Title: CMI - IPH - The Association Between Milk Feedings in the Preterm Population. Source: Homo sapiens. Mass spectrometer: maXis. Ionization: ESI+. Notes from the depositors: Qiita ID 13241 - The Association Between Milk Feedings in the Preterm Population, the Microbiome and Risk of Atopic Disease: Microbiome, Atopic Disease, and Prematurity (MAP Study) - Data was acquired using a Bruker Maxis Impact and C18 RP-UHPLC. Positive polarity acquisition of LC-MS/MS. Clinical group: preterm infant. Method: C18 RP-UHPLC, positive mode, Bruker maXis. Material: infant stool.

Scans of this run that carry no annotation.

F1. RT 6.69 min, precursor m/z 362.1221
105.0320, 100; 106.0356, 7; 160.9883, 5; 163.0726, 76; 164.0759, 7; 178.9983, 5; 197.0087, 8; 215.0193, 7

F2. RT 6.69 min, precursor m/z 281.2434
81.0694, 49; 83.0843, 37; 91.0528, 31; 93.0688, 33; 95.0842, 100; 97.1000, 40; 105.0690, 47; 107.0842, 41; 109.0996, 59; 119.0835, 51; 121.0992, 32; 133.0991, 63; 147.1149, 49; 161.1293, 40

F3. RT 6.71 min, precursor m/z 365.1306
77.0381, 1; 105.0320, 16; 106.0347, 3; 160.9887, 3; 163.0731, 4; 164.0772, 1; 178.9988, 3; 197.0091, 3; 198.0108, 1; 215.0190, 4; 216.0212, 1; 243.0948, 5; 244.0974, 1; 365.1302, 100

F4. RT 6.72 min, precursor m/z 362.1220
105.0320, 100; 106.0354, 7; 160.9883, 6; 163.0726, 72; 164.0762, 7; 178.9988, 7; 197.0089, 7; 215.0195, 8; 243.0948, 2

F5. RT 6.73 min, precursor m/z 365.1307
77.0376, 1; 104.9985, 1; 105.0318, 19; 106.0346, 3; 160.9882, 2; 163.0725, 4; 164.0749, 1; 178.9989, 3; 180.0020, 1; 197.0089, 3; 215.0198, 4; 216.0220, 1; 243.0954, 7; 365.1299, 100

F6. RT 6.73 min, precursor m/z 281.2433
81.0693, 56; 83.0844, 42; 91.0528, 37; 93.0688, 32; 95.0846, 100; 97.0999, 42; 105.0682, 43; 107.0835, 33; 109.0996, 59; 119.0841, 55; 121.0991, 41; 133.0991, 69; 147.1148, 51; 161.1292, 52

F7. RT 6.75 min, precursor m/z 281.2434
69.0697, 33; 81.0691, 59; 83.0847, 37; 93.0691, 33; 95.0844, 100; 97.0997, 41; 105.0685, 47; 107.0833, 49; 109.0993, 60; 119.0842, 44; 121.0993, 33; 133.0993, 69; 147.1145, 45; 161.1300, 35

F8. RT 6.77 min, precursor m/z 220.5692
77.0372, 9; 95.0473, 8; 105.0320, 100; 106.0353, 8; 117.0006, 5; 147.9799, 12; 160.9889, 50; 165.9904, 10; 178.9985, 50; 183.9991, 8; 197.0085, 57; 202.0109, 8; 215.0188, 56; 216.0211, 6

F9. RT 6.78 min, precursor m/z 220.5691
77.0394, 6; 95.0481, 12; 105.0318, 100; 106.0332, 6; 116.9997, 6; 147.9805, 11; 149.0128, 6; 160.9886, 29; 165.9931, 10; 178.9993, 42; 184.0013, 11; 197.0094, 55; 202.0137, 5; 215.0188, 56

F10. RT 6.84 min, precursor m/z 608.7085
89.0596, 42; 121.0645, 34; 133.0852, 82; 144.0753, 29; 177.1121, 38; 247.2045, 35; 291.2290, 23; 365.1357, 100; 366.1388, 28; 407.2053, 36; 451.2294, 42; 495.2538, 27; 605.4238, 32; 606.4236, 21

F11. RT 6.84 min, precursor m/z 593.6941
89.0593, 52; 121.0641, 47; 133.0854, 79; 144.0763, 26; 147.0796, 24; 166.0895, 24; 177.1122, 43; 221.1366, 21; 247.2043, 63; 365.1338, 100; 366.1385, 26; 407.2036, 51; 451.2299, 55; 495.2570, 43

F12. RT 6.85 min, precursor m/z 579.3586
89.0595, 57; 121.0644, 52; 133.0851, 100; 144.0771, 34; 166.0888, 21; 177.1116, 56; 247.2041, 41; 291.2317, 24; 363.1741, 19; 365.1338, 50; 366.1382, 30; 407.2033, 33; 451.2273, 52; 495.2549, 36

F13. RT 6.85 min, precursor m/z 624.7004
393.9698, 2; 455.9862, 2; 475.9930, 2; 477.9882, 4; 540.0052, 11; 558.0154, 3; 622.0272, 100; 623.0298, 18; 624.6959, 3

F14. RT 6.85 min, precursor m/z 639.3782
89.0599, 9; 133.0852, 20; 163.0744, 9; 177.1100, 10; 247.2057, 10; 295.1487, 10; 365.1343, 50; 366.1385, 15; 407.2011, 7; 451.2291, 9; 636.3682, 10; 637.3708, 16; 637.7010, 11; 639.3782, 100

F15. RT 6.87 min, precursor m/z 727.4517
89.0608, 6; 121.0655, 4; 133.0872, 11; 144.0785, 3; 166.0924, 3; 177.1140, 5; 247.2086, 6; 291.2342, 5; 365.1400, 3; 407.2079, 3; 451.2367, 3; 724.4341, 5; 724.9377, 5; 727.4425, 100

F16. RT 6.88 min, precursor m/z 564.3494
89.0609, 47; 102.0691, 22; 121.0667, 35; 133.0876, 73; 165.0957, 21; 177.1141, 29; 247.2091, 37; 291.2344, 21; 365.1380, 31; 407.2058, 22; 451.2347, 30; 495.2646, 23; 561.4040, 100; 562.4082, 36

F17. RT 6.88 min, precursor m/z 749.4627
89.0611, 5; 121.0664, 3; 133.0871, 8; 144.0782, 3; 166.0919, 3; 177.1141, 5; 247.2077, 4; 291.2349, 5; 407.2097, 3; 451.2356, 2; 495.2623, 2; 746.4474, 5; 746.9515, 4; 749.4563, 100

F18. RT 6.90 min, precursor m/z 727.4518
89.0617, 4; 121.0663, 2; 133.0880, 9; 144.0787, 3; 166.0925, 2; 177.1150, 5; 247.2102, 6; 291.2368, 4; 407.2095, 2; 451.2396, 3; 724.4365, 6; 724.9403, 4; 725.4438, 2; 727.4471, 100

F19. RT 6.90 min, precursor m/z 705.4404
89.0614, 5; 121.0663, 3; 133.0882, 8; 144.0784, 3; 177.1150, 4; 247.2093, 5; 291.2363, 4; 365.1422, 35; 366.1451, 7; 451.2376, 3; 702.4259, 6; 702.9267, 5; 703.4315, 4; 705.4333, 100

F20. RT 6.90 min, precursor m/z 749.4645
89.0615, 5; 121.0660, 2; 133.0879, 8; 144.0796, 3; 166.0928, 3; 177.1145, 4; 247.2098, 5; 291.2364, 4; 407.2101, 3; 451.2392, 4; 746.4511, 5; 746.9528, 4; 747.4565, 2; 749.4604, 100

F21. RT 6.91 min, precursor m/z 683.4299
89.0616, 5; 121.0667, 3; 133.0879, 8; 144.0789, 3; 177.1149, 4; 247.2095, 5; 291.2382, 4; 365.1419, 3; 366.1456, 2; 407.2103, 3; 451.2386, 3; 680.4099, 7; 680.9134, 6; 683.4202, 100

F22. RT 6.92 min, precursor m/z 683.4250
89.0617, 5; 121.0667, 3; 133.0883, 9; 144.0793, 3; 177.1156, 4; 247.2103, 6; 291.2373, 4; 365.1431, 4; 366.1470, 3; 407.2116, 3; 451.2387, 3; 680.4124, 7; 680.9136, 5; 683.4215, 100

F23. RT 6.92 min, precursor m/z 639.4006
89.0619, 5; 121.0671, 4; 133.0880, 8; 144.0790, 2; 177.1150, 4; 247.2097, 5; 291.2371, 4; 365.1422, 4; 451.2372, 4; 495.2651, 2; 636.3853, 9; 636.8856, 7; 637.3887, 3; 639.3943, 100

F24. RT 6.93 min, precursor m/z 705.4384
89.0613, 5; 133.0885, 8; 166.0934, 2; 177.1158, 4; 247.2098, 5; 291.2375, 4; 365.1427, 25; 366.1446, 5; 407.2122, 3; 451.2386, 3; 702.4294, 5; 702.9307, 4; 703.4308, 3; 705.4348, 100

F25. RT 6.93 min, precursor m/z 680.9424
89.0618, 32; 121.0668, 25; 133.0883, 48; 144.0806, 12; 165.0928, 10; 166.0931, 10; 177.1155, 23; 247.2106, 28; 291.2372, 23; 337.1105, 31; 365.1421, 100; 366.1460, 17; 407.2125, 14; 451.2389, 13

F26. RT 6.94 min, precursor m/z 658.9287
89.0622, 51; 121.0666, 46; 133.0885, 100; 144.0793, 21; 147.0834, 24; 165.0940, 34; 166.0926, 20; 177.1158, 54; 247.2102, 81; 291.2369, 44; 365.1433, 25; 407.2133, 23; 451.2368, 28; 495.2632, 23

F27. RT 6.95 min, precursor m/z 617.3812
89.0612, 7; 121.0661, 4; 133.0883, 7; 247.2095, 5; 393.9753, 6; 451.2368, 4; 455.9915, 4; 476.0024, 5; 477.9955, 8; 540.0133, 22; 558.0247, 7; 614.3679, 9; 614.8713, 7; 617.3782, 100

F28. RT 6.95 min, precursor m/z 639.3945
89.0609, 4; 121.0669, 4; 133.0874, 7; 144.0783, 3; 177.1148, 3; 247.2091, 5; 291.2359, 4; 365.1407, 4; 407.2092, 3; 451.2374, 3; 636.3824, 9; 636.8860, 7; 637.3848, 3; 639.3909, 100

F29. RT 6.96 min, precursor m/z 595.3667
89.0612, 4; 121.0665, 5; 133.0875, 7; 144.0783, 3; 177.1151, 4; 247.2084, 6; 291.2361, 3; 407.2085, 2; 451.2341, 3; 495.2628, 3; 592.3547, 10; 592.8597, 5; 593.3560, 4; 595.3646, 100

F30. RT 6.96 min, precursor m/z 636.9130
89.0616, 39; 102.0690, 17; 121.0654, 48; 133.0874, 100; 147.0849, 23; 165.0941, 24; 166.0922, 18; 177.1138, 43; 247.2068, 53; 291.2350, 54; 337.1095, 35; 365.1397, 33; 407.2087, 28; 451.2361, 21

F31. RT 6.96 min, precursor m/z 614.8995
89.0616, 64; 121.0658, 49; 124.0845, 23; 133.0878, 100; 144.0784, 34; 147.0823, 29; 165.0936, 20; 177.1148, 39; 247.2080, 65; 291.2351, 35; 407.2118, 25; 451.2344, 32; 495.2652, 19; 613.3541, 19

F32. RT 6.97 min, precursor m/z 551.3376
89.0610, 6; 121.0660, 10; 133.0868, 9; 177.1130, 4; 247.2089, 6; 407.2075, 3; 451.2357, 4; 457.1971, 4; 475.2133, 5; 495.2611, 4; 548.3297, 10; 548.8259, 11; 549.3265, 8; 551.3354, 100

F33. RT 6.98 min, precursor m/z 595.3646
89.0610, 6; 121.0655, 6; 133.0863, 6; 144.0774, 3; 147.0818, 3; 177.1145, 5; 247.2080, 6; 337.1090, 4; 407.2124, 2; 451.2351, 3; 592.3533, 13; 592.8537, 9; 593.3569, 4; 595.3621, 100

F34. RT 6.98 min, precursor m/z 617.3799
89.0612, 6; 133.0867, 9; 331.9564, 5; 393.9740, 12; 413.9821, 8; 415.9801, 6; 455.9942, 11; 475.9978, 13; 477.9951, 21; 540.0131, 55; 558.0226, 18; 614.3671, 9; 614.8658, 7; 617.3749, 100

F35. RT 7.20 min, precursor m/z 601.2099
139.1122, 8; 149.1339, 9; 167.1443, 9; 233.0807, 35; 247.2439, 37; 265.2542, 38; 266.2586, 9; 283.2651, 39; 284.2685, 9; 341.3068, 9; 381.0977, 36; 382.1018, 8; 479.1714, 16; 601.2093, 100

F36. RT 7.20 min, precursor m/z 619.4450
323.2577, 4; 331.9571, 3; 351.9640, 3; 393.9745, 6; 413.9793, 4; 415.9761, 4; 455.9910, 6; 475.9953, 7; 477.9931, 12; 540.0104, 31; 541.0135, 3; 558.0220, 9; 617.4308, 2; 619.4448, 100

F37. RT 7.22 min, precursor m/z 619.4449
289.9441, 3; 323.2575, 3; 331.9550, 4; 351.9621, 4; 393.9756, 7; 413.9822, 5; 415.9742, 3; 455.9899, 6; 475.9976, 8; 477.9936, 13; 540.0106, 35; 558.0219, 11; 617.4276, 3; 619.4445, 100

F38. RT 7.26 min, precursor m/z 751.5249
751.5247, 100

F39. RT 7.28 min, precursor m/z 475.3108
89.0609, 8; 133.0885, 9; 177.1131, 9; 207.0547, 3; 289.1627, 4; 333.1896, 3; 433.1957, 4; 450.2892, 4; 472.3004, 35; 472.8033, 20; 473.3058, 10; 473.3493, 38; 473.8003, 4; 475.3096, 100

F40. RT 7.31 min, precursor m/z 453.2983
89.0612, 10; 123.0442, 5; 133.0883, 9; 177.1172, 7; 189.0449, 6; 209.0793, 10; 251.0839, 5; 277.0982, 8; 333.1884, 5; 428.2739, 7; 450.2883, 50; 450.7895, 32; 451.2921, 10; 453.2957, 100

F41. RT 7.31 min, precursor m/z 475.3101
89.0606, 7; 111.0835, 5; 117.0926, 5; 123.0437, 7; 133.0887, 8; 137.0573, 6; 149.1332, 5; 209.0797, 6; 219.0045, 5; 415.1860, 5; 472.3018, 29; 472.8028, 20; 473.3484, 50; 475.3094, 100

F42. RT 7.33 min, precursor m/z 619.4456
289.9440, 1; 331.9572, 1; 351.9620, 1; 393.9745, 3; 413.9788, 1; 415.9797, 2; 455.9912, 3; 475.9980, 4; 477.9935, 6; 478.9879, 1; 540.0110, 16; 541.0111, 1; 558.0224, 5; 619.4444, 100

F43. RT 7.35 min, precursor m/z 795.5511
501.2644, 1; 795.5513, 100

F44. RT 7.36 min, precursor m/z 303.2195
71.0137, 40; 89.0246, 100; 99.0105, 4; 139.0075, 5; 145.0872, 14

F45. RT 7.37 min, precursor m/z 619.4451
289.9472, 1; 325.2022, 1; 331.9562, 1; 393.9746, 2; 413.9798, 1; 415.9785, 1; 455.9926, 2; 475.9969, 2; 477.9937, 3; 540.0106, 8; 541.0144, 1; 558.0228, 3; 619.4448, 100

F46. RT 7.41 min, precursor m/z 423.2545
134.9848, 16; 152.9959, 39; 162.9802, 40; 180.9907, 100; 181.9943, 4; 199.0019, 10; 237.0544, 4

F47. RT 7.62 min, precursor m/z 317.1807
105.0340, 44; 106.0384, 4; 109.0669, 3; 110.9746, 6; 128.9871, 6; 149.0607, 100; 150.0644, 5; 217.0744, 4; 239.0959, 3; 245.1053, 6; 257.1108, 4; 297.1375, 5; 315.1730, 3; 317.1801, 66

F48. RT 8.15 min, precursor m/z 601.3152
179.0689, 19; 259.0360, 24; 315.0984, 58; 316.1029, 7; 337.2056, 6; 443.1838, 8; 471.1789, 12; 499.2463, 17; 500.2479, 5; 501.2631, 5; 527.2420, 16; 528.2453, 6; 545.2520, 21; 601.3151, 100

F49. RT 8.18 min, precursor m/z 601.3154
179.0689, 14; 259.0351, 18; 315.0989, 46; 316.1033, 7; 443.1851, 5; 471.1801, 12; 499.2469, 19; 500.2540, 4; 501.2606, 5; 527.2413, 19; 528.2444, 6; 545.2526, 18; 546.2552, 5; 601.3141, 100

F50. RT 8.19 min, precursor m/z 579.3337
152.9958, 7; 162.9790, 9; 180.9904, 52; 199.0025, 9; 216.9900, 11; 219.0051, 8; 235.0021, 30; 237.0526, 10; 244.9842, 26; 262.9964, 100; 264.0003, 7; 293.1157, 7; 319.0594, 12; 449.1914, 6

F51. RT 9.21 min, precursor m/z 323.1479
86.0966, 34; 123.0428, 24; 137.0936, 23; 181.0834, 29; 191.0670, 30; 193.0814, 40; 209.0770, 33; 237.1087, 28; 251.1246, 24; 256.2658, 26; 265.1023, 25; 284.2964, 24; 321.1279, 36; 323.1503, 100

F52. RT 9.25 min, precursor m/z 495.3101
109.1010, 9; 121.0629, 13; 121.1026, 12; 123.0414, 24; 123.0802, 11; 137.0594, 15; 179.0694, 9; 181.0822, 13; 193.0841, 9; 235.1330, 10; 237.1097, 14; 265.1060, 10; 295.1532, 10; 495.3085, 100

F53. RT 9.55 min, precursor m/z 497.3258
109.1022, 5; 121.0630, 6; 123.0434, 12; 123.0793, 5; 137.0570, 6; 165.0526, 6; 181.0836, 5; 193.0838, 6; 195.1001, 6; 209.0791, 5; 223.0938, 5; 237.1111, 5; 253.1065, 5; 497.3251, 100

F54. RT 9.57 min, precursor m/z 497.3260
121.0637, 3; 123.0418, 11; 123.0811, 3; 137.0587, 3; 179.1040, 3; 181.0829, 6; 193.0832, 4; 209.0790, 3; 221.1174, 3; 223.0941, 3; 235.1311, 3; 251.1276, 5; 255.1207, 4; 497.3258, 100

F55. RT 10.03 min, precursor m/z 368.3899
95.0860, 12; 100.1128, 16; 109.1013, 14; 121.0625, 11; 123.0418, 22; 123.0817, 25; 179.1069, 12; 193.0842, 9; 209.0806, 23; 237.1114, 24; 284.2965, 9; 366.1383, 9; 366.3756, 100; 368.3907, 16

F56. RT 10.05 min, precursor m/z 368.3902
85.1020, 10; 95.0865, 13; 100.1127, 12; 123.0423, 24; 179.0683, 12; 181.0842, 13; 193.0871, 11; 195.0991, 13; 209.0794, 17; 255.1195, 12; 284.2946, 17; 366.1415, 16; 366.3744, 100; 368.3914, 48

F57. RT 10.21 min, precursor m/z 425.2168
97.0644, 15; 123.0416, 43; 123.0816, 20; 163.1118, 22; 165.0902, 100; 177.0901, 29; 179.0677, 16; 179.1042, 20; 181.0813, 20; 191.1069, 16; 205.1229, 17; 223.0935, 17; 237.1115, 19; 295.1526, 18

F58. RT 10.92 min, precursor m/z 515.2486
121.0633, 25; 123.0419, 100; 137.0575, 35; 181.0848, 52; 183.0629, 36; 193.0836, 20; 195.1003, 31; 197.0785, 35; 209.0786, 38; 211.0953, 25; 237.1112, 37; 253.1075, 20; 255.1231, 28; 267.1228, 27

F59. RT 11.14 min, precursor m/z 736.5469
74.0972, 100; 75.1005, 8; 123.0426, 12; 137.0574, 14; 181.0836, 13; 184.0734, 7; 193.0851, 8; 195.0992, 7; 197.0789, 9; 209.0805, 11; 211.0943, 11; 255.1218, 8; 311.1473, 8; 329.1566, 8

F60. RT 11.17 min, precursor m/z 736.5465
74.0974, 100; 123.0417, 29; 137.0573, 27; 181.0849, 30; 183.0615, 13; 195.0975, 16; 197.0763, 18; 209.0781, 30; 211.0926, 13; 223.0961, 13; 237.1082, 12; 255.1210, 32; 267.1224, 16; 329.1556, 12

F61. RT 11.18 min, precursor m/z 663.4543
123.0418, 12; 137.0573, 6; 181.0829, 7; 195.1008, 6; 197.0788, 12; 209.0779, 5; 223.0932, 6; 329.1584, 9; 439.2055, 8; 495.2681, 21; 496.2684, 6; 551.3311, 13; 607.3940, 6; 661.5400, 100

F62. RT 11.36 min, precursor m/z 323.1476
121.0626, 13; 181.0828, 9; 183.0661, 9; 191.0712, 16; 193.0820, 15; 209.0833, 12; 235.1258, 10; 237.1124, 6; 251.1249, 14; 265.1056, 8; 267.1158, 6; 321.1651, 23; 321.2027, 8; 323.1469, 100

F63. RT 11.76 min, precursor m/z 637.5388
123.0427, 11; 137.0580, 4; 179.0679, 4; 181.0818, 5; 197.0797, 5; 209.0767, 7; 211.0938, 3; 223.0936, 4; 237.1103, 6; 251.1273, 4; 255.1210, 4; 265.1075, 3; 329.1580, 5; 637.5389, 100

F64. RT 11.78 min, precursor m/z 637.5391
121.0620, 4; 123.0423, 9; 137.0573, 4; 181.0840, 4; 195.0988, 4; 197.0803, 6; 209.0786, 6; 223.0903, 4; 235.1314, 4; 237.1099, 7; 255.1213, 4; 295.1499, 3; 329.1572, 3; 637.5391, 100

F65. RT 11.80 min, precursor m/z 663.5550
123.0414, 11; 181.0842, 5; 193.0833, 4; 195.0996, 3; 197.0776, 6; 209.0793, 3; 211.0957, 5; 223.0910, 4; 235.1334, 4; 237.1091, 4; 255.1199, 8; 329.1616, 4; 661.3505, 4; 663.5560, 100

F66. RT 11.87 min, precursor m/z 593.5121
123.0428, 11; 137.0570, 4; 181.0840, 6; 193.0837, 5; 195.0992, 5; 197.0791, 6; 209.0790, 5; 211.0959, 4; 235.1301, 5; 237.1096, 6; 255.1218, 6; 329.1602, 6; 591.3040, 4; 593.5121, 100
